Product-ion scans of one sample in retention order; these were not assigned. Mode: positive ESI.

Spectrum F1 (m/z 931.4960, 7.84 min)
931.488:100 922.898:2 914.317:2 895.391:4 886.527:2 879.153:2 813.083:2 800.719:3 799.211:2 765.250:3 764.819:3 698.768:2 682.260:2 655.174:2 617.504:2 559.278:2 510.066:2 406.251:2

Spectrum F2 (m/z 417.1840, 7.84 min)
399.262:9 301.164:10 290.117:33 289.117:100 289.085:5 273.193:9 250.081:5 249.088:13 249.072:8 204.984:5 166.961:5 153.094:8 141.073:6 127.063:5 124.075:11 109.081:7 97.101:7 79.060:8

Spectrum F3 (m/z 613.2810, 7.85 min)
592.330:20 586.223:21 573.326:29 485.149:24 481.246:19 477.316:20 453.191:70 443.246:29 432.271:21 426.198:51 425.180:100 401.877:19 375.205:21 342.199:19 295.143:21 283.078:26 276.131:46 244.149:55

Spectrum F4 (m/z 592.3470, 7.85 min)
592.354:43 584.264:12 558.341:18 557.334:38 539.331:10 416.254:11 416.241:11 415.233:51 397.219:15 388.263:26 388.247:23 387.242:100 370.226:21 369.232:68 314.155:16 283.139:12 227.130:38 171.103:52

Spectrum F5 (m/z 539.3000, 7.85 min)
521.331:34 521.288:33 499.254:25 457.237:25 409.147:33 399.159:24 391.171:30 369.232:28 277.167:35 241.158:25 228.126:26 227.134:35 217.113:30 203.193:36 171.109:100 135.121:24 125.099:62 125.092:27

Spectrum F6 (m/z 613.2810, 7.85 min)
613.286:100 595.307:8 584.304:17 574.258:20 574.242:9 573.252:10 543.336:8 531.396:8 493.213:12 485.700:8 453.172:22 443.269:9 425.185:17 338.171:11 309.149:9 227.136:9 227.125:13 109.102:11

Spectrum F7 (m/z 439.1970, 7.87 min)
439.191:48 408.277:31 402.261:83 399.212:100 399.196:38 399.170:42 340.238:34 335.154:79 327.131:42 289.222:33 253.123:35 213.083:42 207.057:35 201.091:30 195.064:42 174.039:43 173.138:33 136.117:45

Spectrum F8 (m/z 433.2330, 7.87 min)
405.303:10 393.194:12 324.190:10 307.130:13 298.236:9 290.129:16 281.166:10 269.150:9 224.141:9 210.976:12 190.149:11 188.127:40 188.116:14 187.122:51 187.111:100 180.910:11 117.073:9 91.057:9

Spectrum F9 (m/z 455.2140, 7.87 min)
421.282:35 376.074:73 338.168:41 323.151:41 315.245:35 301.186:43 293.174:43 270.153:40 257.999:48 241.055:35 239.105:52 227.144:44 197.134:56 171.107:51 149.026:100 123.088:62 105.076:59 81.067:38

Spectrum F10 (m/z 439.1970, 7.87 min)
439.192:48 412.172:10 411.697:20 409.275:9 399.226:13 399.200:100 398.219:13 393.274:11 362.258:12 356.937:12 353.120:10 293.223:12 269.212:9 232.072:11 199.152:11 182.136:17 153.089:12 131.091:9

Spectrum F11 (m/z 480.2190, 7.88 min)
453.339:47 437.072:40 426.310:45 425.651:100 397.109:35 382.226:39 381.232:84 363.202:47 349.247:48 349.190:59 331.172:47 306.125:48 286.234:59 240.091:66 207.061:42 201.119:39 191.934:45 145.107:58

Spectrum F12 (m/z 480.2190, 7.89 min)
439.288:54 435.100:60 414.193:56 395.116:81 383.245:67 380.241:56 327.141:73 325.133:51 324.931:52 306.102:67 293.105:100 282.954:59 242.152:49 239.133:49 213.093:67 161.068:52 146.057:48 104.053:54

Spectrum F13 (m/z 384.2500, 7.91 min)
349.181:6 302.223:11 270.244:10 266.196:4 253.237:15 252.234:100 196.144:5 196.131:4 170.153:7 153.130:8 153.121:5 135.123:7 135.116:4 114.055:15 100.117:7 100.112:21 87.044:5

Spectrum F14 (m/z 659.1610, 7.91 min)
642.408:10 641.371:15 637.831:16 623.339:11 623.299:14 577.234:9 537.149:9 435.107:17 421.200:11 295.199:16 272.209:9 266.110:21 265.107:51 230.061:15 229.048:100 207.069:38 199.025:9 149.024:30

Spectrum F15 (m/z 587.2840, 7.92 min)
570.147:29 459.236:27 430.170:26 430.102:28 418.171:30 414.132:34 413.133:35 409.179:31 408.135:54 375.245:31 338.669:38 338.240:57 265.102:34 207.070:100 207.061:84 199.105:24 173.117:50 122.085:38

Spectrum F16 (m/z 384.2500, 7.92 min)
343.232:15 343.198:15 322.315:15 302.231:22 287.211:12 270.244:22 252.231:100 197.134:12 196.138:16 170.152:15 153.126:28 114.063:17 114.054:68 107.090:21 100.118:45 100.110:16 87.044:19 81.079:11

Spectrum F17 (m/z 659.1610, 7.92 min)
634.369:11 624.366:15 588.320:10 578.194:12 471.163:12 471.148:22 435.115:29 415.223:12 415.127:16 329.118:9 265.113:29 265.105:11 245.152:13 230.048:10 229.047:100 207.072:24 207.061:27 149.028:10

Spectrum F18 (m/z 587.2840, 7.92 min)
559.790:50 559.285:43 559.002:47 558.282:63 539.798:84 537.709:42 533.257:66 513.197:45 462.169:58 413.123:67 399.242:67 389.194:53 323.180:44 317.135:47 307.150:45 247.096:49 207.069:100 125.096:65

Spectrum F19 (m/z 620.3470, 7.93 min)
586.338:10 585.330:45 568.319:9 567.316:28 549.304:9 416.237:19 415.234:100 398.225:16 397.222:86 379.212:8 227.128:72 171.103:9

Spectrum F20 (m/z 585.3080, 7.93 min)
585.311:11 567.319:15 550.305:7 549.309:7 415.225:4 398.228:8 397.225:61 379.210:14 245.138:22 227.127:42 172.106:7 171.102:100 153.096:10 153.089:7 143.108:6 125.103:8 125.095:17 107.087:5

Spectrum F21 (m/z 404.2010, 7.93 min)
295.158:6 267.158:6 264.132:9 263.128:100 236.141:5 235.135:39 231.102:14 217.123:4 204.109:5 203.106:64 175.117:6 175.109:14 147.120:5

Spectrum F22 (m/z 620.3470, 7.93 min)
586.343:6 586.318:5 585.328:29 568.321:12 567.320:27 549.312:11 416.234:10 415.235:100 398.225:15 397.222:83 379.214:4 228.134:8 227.129:50 171.101:12

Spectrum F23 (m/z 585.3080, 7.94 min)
567.320:17 549.307:10 415.233:14 398.225:14 397.234:26 397.220:57 379.209:18 323.186:6 245.149:7 245.136:21 227.128:68 171.102:100 153.092:23 143.107:5 135.083:7 125.097:30 107.088:6 97.100:6

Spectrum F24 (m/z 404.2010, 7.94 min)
327.184:4 267.166:4 264.137:12 264.126:6 263.128:100 236.136:5 235.135:40 231.104:19 204.109:8 203.107:85 175.111:16 147.117:4

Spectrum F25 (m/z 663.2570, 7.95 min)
653.008:16 617.088:22 604.284:20 582.363:17 581.357:15 565.366:18 547.275:26 519.239:14 511.237:60 475.165:100 436.157:13 420.323:13 418.189:16 403.204:22 399.116:16 306.155:15 266.110:14 133.087:13

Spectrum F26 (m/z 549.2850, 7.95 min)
549.283:100 532.299:37 531.242:25 521.238:26 491.293:28 473.670:21 473.172:28 382.162:17 381.163:33 337.829:29 319.040:22 280.164:22 229.049:22 207.063:25 153.092:21 147.103:17 134.942:21 125.094:23

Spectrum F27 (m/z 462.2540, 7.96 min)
445.235:36 441.212:30 412.103:34 379.282:43 374.314:29 367.267:59 339.072:68 335.241:37 309.103:100 308.179:37 306.114:34 299.152:62 267.116:30 222.077:48 191.110:35 149.133:65 145.828:65 121.068:33

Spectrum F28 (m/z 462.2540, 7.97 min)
380.096:31 364.108:47 353.199:26 338.244:22 305.220:40 295.110:32 293.091:24 292.071:22 289.216:27 280.083:23 276.165:100 217.127:22 212.113:49 186.145:24 178.096:42 169.092:26 149.027:35 127.074:24

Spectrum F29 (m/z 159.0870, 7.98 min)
145.054:7 144.872:6 144.102:20 143.092:6 130.082:6 129.075:100 129.067:67 128.067:27 127.056:14 120.096:9 119.085:9 116.063:32 115.060:14 115.050:25 105.070:9 92.056:10 91.055:35 67.059:8

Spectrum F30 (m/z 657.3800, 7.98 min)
640.388:23 618.106:36 618.083:28 617.104:43 577.075:27 573.279:24 536.328:23 481.391:65 449.235:38 447.221:24 437.112:27 396.203:40 374.203:26 265.109:37 236.023:26 229.058:100 229.044:66 207.067:28

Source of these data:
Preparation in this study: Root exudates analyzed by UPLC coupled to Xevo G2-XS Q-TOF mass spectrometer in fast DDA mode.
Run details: run type: pooled QC
Study: CoverCrop RootExudates LCMS/MS DDA
